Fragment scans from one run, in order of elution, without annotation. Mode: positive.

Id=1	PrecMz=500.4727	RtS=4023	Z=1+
115.010 15
395.433 6
423.449 100
482.584 7
483.413 17

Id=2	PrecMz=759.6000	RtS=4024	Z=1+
116.969 12
184.075 100
185.079 5
195.038 46
314.308 9

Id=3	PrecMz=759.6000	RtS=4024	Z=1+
184.012 96
194.970 100
281.024 13
282.153 5
314.349 6
429.124 6
430.176 7
431.121 4
503.204 12
504.124 12
505.188 6
508.119 3
565.699 44
618.704 7
699.745 3
741.080 6
741.747 36
742.564 4

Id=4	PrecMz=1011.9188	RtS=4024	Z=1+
152.160 5
212.043 5
217.081 5
343.165 5
595.422 5
636.226 5
655.018 5
681.392 4
697.731 4
731.283 13
765.633 5
780.735 5
787.337 35
843.402 89
851.911 5
857.766 5
899.466 100
955.529 42

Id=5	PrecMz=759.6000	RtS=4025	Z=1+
184.025 100
185.151 5
194.965 90
281.068 13
281.973 8
282.875 3
314.362 6
341.211 3
429.101 3
430.219 4
431.131 5
503.230 7
504.192 11
565.625 49
741.054 3
741.838 31

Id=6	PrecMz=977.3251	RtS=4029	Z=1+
265.081 18
303.278 24
465.376 17
504.395 23
591.367 22
712.746 23
793.750 16
795.897 16
820.945 15
864.475 29
891.882 20
904.892 20
917.985 33
920.688 79
921.653 100
947.792 15
959.023 43
960.083 59

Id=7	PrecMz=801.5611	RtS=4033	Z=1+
184.031 23
203.150 7
219.142 100
219.765 6
560.172 4
728.565 7
782.814 7
784.030 19
784.736 18

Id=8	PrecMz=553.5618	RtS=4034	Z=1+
239.304 5
268.271 9
269.288 7
281.329 13
282.267 20
295.302 6
296.329 21
300.367 6
311.323 11
409.495 8
463.547 11
480.505 6
481.485 55
493.597 5
497.479 15
517.547 28
535.521 100
536.499 22

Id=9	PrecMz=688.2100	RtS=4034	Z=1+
149.046 37
221.087 22
223.082 20
225.045 29
227.042 30
239.097 23
301.062 19
343.019 29
356.075 18
357.071 57
358.072 23
359.036 35
360.032 36
361.030 100
362.029 44
363.028 44
431.092 29
433.089 19

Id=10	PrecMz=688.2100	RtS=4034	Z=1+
283.053 4
342.067 5
343.043 14
344.047 9
345.037 10
355.199 7
356.120 7
357.169 25
358.092 7
359.106 13
429.083 14
430.235 20
431.131 100
432.136 54
433.134 88
669.832 5
670.752 3
671.407 4

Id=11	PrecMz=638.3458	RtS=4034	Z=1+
147.119 10
148.122 4
239.048 4
283.266 25
311.298 30
337.027 30
338.030 18
393.090 35
394.095 30
469.123 6
470.126 11
525.185 20
526.188 57
581.249 13
582.252 100

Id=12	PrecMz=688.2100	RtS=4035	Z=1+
283.194 3
342.127 5
343.020 14
344.090 7
345.096 7
355.027 5
356.064 5
357.084 17
358.095 9
359.129 10
429.113 10
430.151 23
431.109 86
432.111 54
433.106 100
670.784 3

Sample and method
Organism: Mus musculus
Acquired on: LTQ Orbitrap Velos
Preparation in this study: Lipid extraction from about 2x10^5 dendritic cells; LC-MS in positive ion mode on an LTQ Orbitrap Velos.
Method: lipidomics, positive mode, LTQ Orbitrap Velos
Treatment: mock inoculum
Material: dendritic cells
Time: 4 h
Data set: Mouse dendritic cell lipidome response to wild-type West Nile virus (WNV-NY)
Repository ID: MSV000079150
